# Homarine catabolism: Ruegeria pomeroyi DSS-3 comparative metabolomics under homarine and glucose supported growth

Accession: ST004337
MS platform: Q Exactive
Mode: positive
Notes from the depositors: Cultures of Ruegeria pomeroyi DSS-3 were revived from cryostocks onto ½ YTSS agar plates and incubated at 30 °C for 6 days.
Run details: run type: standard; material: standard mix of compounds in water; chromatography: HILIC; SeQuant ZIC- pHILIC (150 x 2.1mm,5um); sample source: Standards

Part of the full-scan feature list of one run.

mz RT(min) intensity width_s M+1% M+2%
244.079 9.86 2.2e6 18 9 -
658.246 9.86 1.9e5 15 - -
138.055 9.87 5.6e5 13 - -
463.132 9.87 2.4e5 17 - -
425.176 9.89 2.1e6 21 20 -
234.077 9.89 6.3e5 35 - -
123.040 9.90 3.0e5 64 - -
447.159 9.92 2.7e6 16 19 -
86.061 9.98 4.7e5 10 - -
62.061 9.99 8.2e5 42 6 -
74.097 10.04 7.0e5 4 - -
73.077 10.07 1.6e6 4 - -
101.071 10.07 9.2e5 4 - -
98.072 10.07 4.9e5 4 - -
112.087 10.07 1.8e5 4 - -
135.047 10.08 1.4e8 13 6 5
136.047 10.08 1.0e6 13 - -
144.982 10.08 6.4e5 431 - -
63.027 10.08 4.5e5 11 - -
277.089 10.15 1.9e7 16 10 2
86.061 10.15 5.1e5 56 - -
488.177 10.15 1.9e5 16 25 -
118.065 10.16 5.5e5 30 - -
223.063 10.16 4.0e5 13 11 -
272.134 10.18 2.3e6 14 10 -
293.063 10.18 1.5e6 16 - -
255.107 10.18 5.5e5 13 15 -
105.074 10.18 2.8e5 14 - -
93.055 10.18 2.3e5 13 - -
105.070 10.18 2.3e5 20 - -
158.028 10.21 3.0e5 20 - -
432.115 10.21 1.8e5 11 - -
156.032 10.25 6.6e6 18 3 1
138.022 10.27 1.8e5 17 - -
178.014 10.30 8.1e5 23 - -
90.055 10.36 9.9e6 20 - -
92.037 10.39 6.6e5 205 - -
79.022 10.42 3.3e6 12 3 6
152.042 10.42 5.0e5 12 - -
91.059 10.42 3.4e5 20 - -
151.042 10.44 6.2e7 12 6 5
135.047 10.44 1.5e6 4 - -
132.102 10.44 5.7e5 4 - -
97.077 10.44 3.3e5 4 - -
105.070 10.44 2.4e5 15 - -
98.072 10.44 2.0e5 4 - -
64.017 10.45 2.2e5 44 - -
205.068 10.51 1.1e7 14 - -
206.072 10.58 8.1e5 12 - -
105.074 10.58 2.1e5 32 - -
135.047 10.62 2.3e5 4 - -
123.041 10.70 4.0e5 46 - -
130.050 10.80 1.7e6 30 6 -
212.053 10.81 4.2e6 30 8 1
190.071 10.81 2.9e6 30 8 -
84.045 10.81 3.8e5 28 7 -
172.060 10.81 3.1e5 30 10 -
228.027 10.83 3.1e5 30 9 -
349.074 10.83 1.8e5 33 - -
61.040 10.84 2.1e5 6 - -
426.048 10.90 2.5e5 34 - -
348.070 10.92 1.6e6 33 - -
61.040 10.92 2.1e5 9 - -
148.060 10.97 1.2e7 27 6 1
88.040 10.98 1.0e6 26 4 -
154.017 10.98 5.4e5 28 5 5
97.076 11.01 5.7e5 4 - -
87.092 11.01 3.8e5 4 - -
98.072 11.01 3.7e5 4 - -
135.047 11.01 3.0e5 3 - -
111.092 11.01 2.8e5 4 - -
102.055 11.01 2.5e5 31 - -
112.087 11.01 2.5e5 4 - -
151.042 11.01 2.2e5 3 - -
132.102 11.01 2.0e5 4 - -
143.081 11.01 2.0e5 4 - -
120.066 11.03 9.6e6 29 0 1
74.061 11.04 9.0e5 30 - -
121.069 11.04 4.2e5 29 12 -
123.055 11.04 3.3e5 19 - -
664.117 11.06 1.5e6 29 27 7
62.061 11.06 8.5e5 473 - -
123.055 11.14 3.4e5 23 8 -
97.076 11.21 6.9e5 4 - -
87.092 11.21 4.9e5 4 - -
111.092 11.21 3.9e5 6 - -
98.072 11.21 3.5e5 4 - -
112.087 11.21 2.4e5 4 - -
198.124 11.28 2.5e5 17 - -
230.096 11.29 6.6e6 15 9 5
252.078 11.29 1.1e6 13 10 6
229.088 11.29 2.4e5 12 24 -
268.052 11.29 2.3e5 13 11 9
457.169 11.29 1.9e5 10 22 9
186.106 11.31 6.1e5 16 9 -
245.107 11.31 6.1e5 19 - -
210.087 11.31 3.9e5 28 11 -
64.017 11.34 2.3e5 44 - -
73.077 11.34 1.9e5 4 - -
159.076 11.36 6.9e6 11 7 1
